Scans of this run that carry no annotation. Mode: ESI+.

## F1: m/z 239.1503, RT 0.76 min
81.044 / 11, 100.075 / 3, 101.059 / 4, 118.086 / 8, 122.071 / 68, 123.079 / 26, 124.087 / 26, 139.098 / 21, 140.082 / 8, 192.113 / 6, 193.122 / 5, 204.113 / 8, 209.139 / 26, 221.117 / 6, 221.139 / 21, 222.124 / 8, 239.151 / 100

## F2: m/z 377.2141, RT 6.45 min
376.249 / 1, 377.176 / 10, 377.214 / 100

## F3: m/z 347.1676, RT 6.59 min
316.190 / 6, 347.167 / 100

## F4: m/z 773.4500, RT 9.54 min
773.449 / 100

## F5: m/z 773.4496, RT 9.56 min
773.449 / 100

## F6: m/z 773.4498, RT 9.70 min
773.450 / 100

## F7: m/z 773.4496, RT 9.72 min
773.449 / 100

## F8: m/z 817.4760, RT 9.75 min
817.475 / 100

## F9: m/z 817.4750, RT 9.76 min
817.475 / 100

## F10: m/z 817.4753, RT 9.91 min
817.474 / 100

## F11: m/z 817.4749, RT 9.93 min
817.474 / 100

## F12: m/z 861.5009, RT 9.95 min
861.501 / 100

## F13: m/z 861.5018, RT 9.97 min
221.136 / 1, 430.757 / 1, 445.223 / 1, 861.500 / 100

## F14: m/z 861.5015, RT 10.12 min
861.501 / 100

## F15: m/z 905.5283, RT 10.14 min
905.528 / 100

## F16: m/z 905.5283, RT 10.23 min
905.526 / 100

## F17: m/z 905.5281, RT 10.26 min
905.527 / 100

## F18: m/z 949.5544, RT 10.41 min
949.553 / 100

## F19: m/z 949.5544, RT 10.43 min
949.554 / 100

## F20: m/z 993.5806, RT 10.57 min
993.580 / 100

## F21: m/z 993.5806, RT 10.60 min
993.580 / 100

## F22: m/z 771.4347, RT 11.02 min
104.106 / 5, 771.434 / 100

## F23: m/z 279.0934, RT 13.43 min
219.057 / 16, 220.060 / 2, 279.093 / 100

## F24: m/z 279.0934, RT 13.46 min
219.057 / 16, 220.060 / 2, 279.093 / 100

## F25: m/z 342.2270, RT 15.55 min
300.004 / 100

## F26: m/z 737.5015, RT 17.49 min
737.501 / 100

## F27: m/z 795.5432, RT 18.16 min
795.543 / 100

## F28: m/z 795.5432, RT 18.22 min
795.543 / 100

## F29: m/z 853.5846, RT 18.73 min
853.585 / 100

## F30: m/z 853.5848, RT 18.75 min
853.584 / 100

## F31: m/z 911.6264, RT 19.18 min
911.626 / 100

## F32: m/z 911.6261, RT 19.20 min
911.626 / 100

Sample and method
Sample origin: Ostreopsis
Acquired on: LTQ Orbitrap Elite
Sample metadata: extract: PPL solid phase extraction at pH 2; material: culture supernatant
Title: Non-targted LC-MS/MS of Ostreopsis exometabolome from culture PPL extracts and PLTX standard
